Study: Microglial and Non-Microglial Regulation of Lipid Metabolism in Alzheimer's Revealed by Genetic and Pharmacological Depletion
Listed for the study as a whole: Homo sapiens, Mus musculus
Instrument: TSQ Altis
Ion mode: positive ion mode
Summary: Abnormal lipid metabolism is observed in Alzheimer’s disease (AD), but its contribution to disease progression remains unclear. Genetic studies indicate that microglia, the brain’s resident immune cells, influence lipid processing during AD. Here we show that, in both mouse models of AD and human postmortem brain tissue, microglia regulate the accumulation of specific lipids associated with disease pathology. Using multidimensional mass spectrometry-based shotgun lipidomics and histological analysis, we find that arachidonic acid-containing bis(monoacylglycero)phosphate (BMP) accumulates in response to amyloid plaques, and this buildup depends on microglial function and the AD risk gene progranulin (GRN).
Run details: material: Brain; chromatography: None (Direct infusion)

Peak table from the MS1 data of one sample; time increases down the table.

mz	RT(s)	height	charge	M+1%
655.8	4	1.8e5	-	-
620.1	5	3.0e5	-	-
943.1	5	2.6e5	-	-
937.9	5	2.1e5	-	-
991.0	5	2.3e5	-	-
645.7	5	2.3e5	-	-
715.0	5	2.1e5	-	-
927.0	5	1.5e5	-	-
955.3	6	1.9e5	-	-
626.8	6	3.0e5	-	-
587.9	6	2.9e5	-	-
957.0	6	2.3e5	-	-
970.9	6	1.7e5	-	-
986.1	6	1.6e5	1	90
552.0	7	2.8e5	-	-
862.0	7	2.2e5	-	-
924.1	7	2.0e5	-	-
967.2	7	1.6e5	-	-
663.9	7	2.7e5	-	-
536.5	7	2.5e5	-	-
504.8	7	2.1e5	-	-
927.7	8	2.9e5	-	-
534.7	8	2.5e5	-	-
593.8	8	2.7e5	-	-
924.7	8	2.6e5	-	-
584.7	8	1.8e5	-	-
643.5	9	2.9e5	-	-
942.2	9	2.6e5	-	-
919.1	9	1.6e5	-	-
616.7	9	2.7e5	-	-
628.8	9	2.7e5	-	-
973.6	9	2.6e5	-	-
579.5	9	2.2e5	-	-
628.0	9	1.6e5	-	-
511.6	10	2.9e5	-	-
912.5	10	2.6e5	-	-
941.0	10	2.2e5	-	-
533.6	11	2.7e5	-	-
910.9	11	2.4e5	-	-
865.7	11	2.7e5	-	-
977.2	11	2.3e5	-	-
964.8	11	1.6e5	-	-
962.3	12	2.8e5	-	-
650.4	12	2.3e5	-	-
591.7	12	2.4e5	-	-
540.3	12	2.2e5	-	-
713.8	13	2.5e5	-	-
644.6	13	2.5e5	-	-
984.2	13	2.3e5	-	-
899.0	13	1.6e5	-	-
973.9	14	2.7e5	1	81
936.9	14	2.6e5	-	-
528.6	14	2.7e5	-	-
981.2	15	2.9e5	-	-
585.4	15	2.4e5	-	-
966.8	15	1.9e5	-	-
669.7	15	2.8e5	-	-
637.9	15	2.7e5	-	-
983.2	15	2.4e5	-	-
905.9	16	2.5e5	-	-
667.6	16	2.0e5	-	-
717.9	16	3.0e5	-	-
655.0	16	2.9e5	-	-
888.6	16	2.5e5	-	-
937.5	17	3.0e5	-	-
933.1	17	2.8e5	-	-
941.2	17	2.8e5	-	-
890.0	17	2.5e5	-	-
953.1	17	2.4e5	-	-
998.9	17	2.3e5	-	-
648.0	17	2.8e5	-	-
665.7	17	2.7e5	-	-
608.8	18	2.9e5	-	-
943.1	18	2.8e5	-	-
626.9	18	2.7e5	-	-
540.1	18	2.7e5	-	-
925.9	18	2.7e5	1	94
659.4	18	3.0e5	-	-
643.8	18	2.8e5	-	-
868.9	18	2.8e5	-	-
720.6	18	2.4e5	-	-
994.7	18	2.3e5	-	-
893.8	19	2.9e5	-	-
951.8	19	2.7e5	-	-
591.2	19	2.6e5	-	-
970.0	19	2.3e5	-	-
805.1	19	2.9e5	-	-
560.8	19	2.9e5	-	-
514.0	19	2.8e5	-	-
620.2	19	2.7e5	-	-
985.3	19	2.5e5	-	-
570.7	19	2.5e5	-	-
907.4	20	3.0e5	-	-
542.2	20	3.0e5	-	-
865.1	20	2.9e5	-	-
685.1	20	2.8e5	-	-
859.8	20	2.8e5	-	-
949.9	20	2.8e5	-	-
504.9	20	2.7e5	-	-
610.8	20	2.5e5	-	-
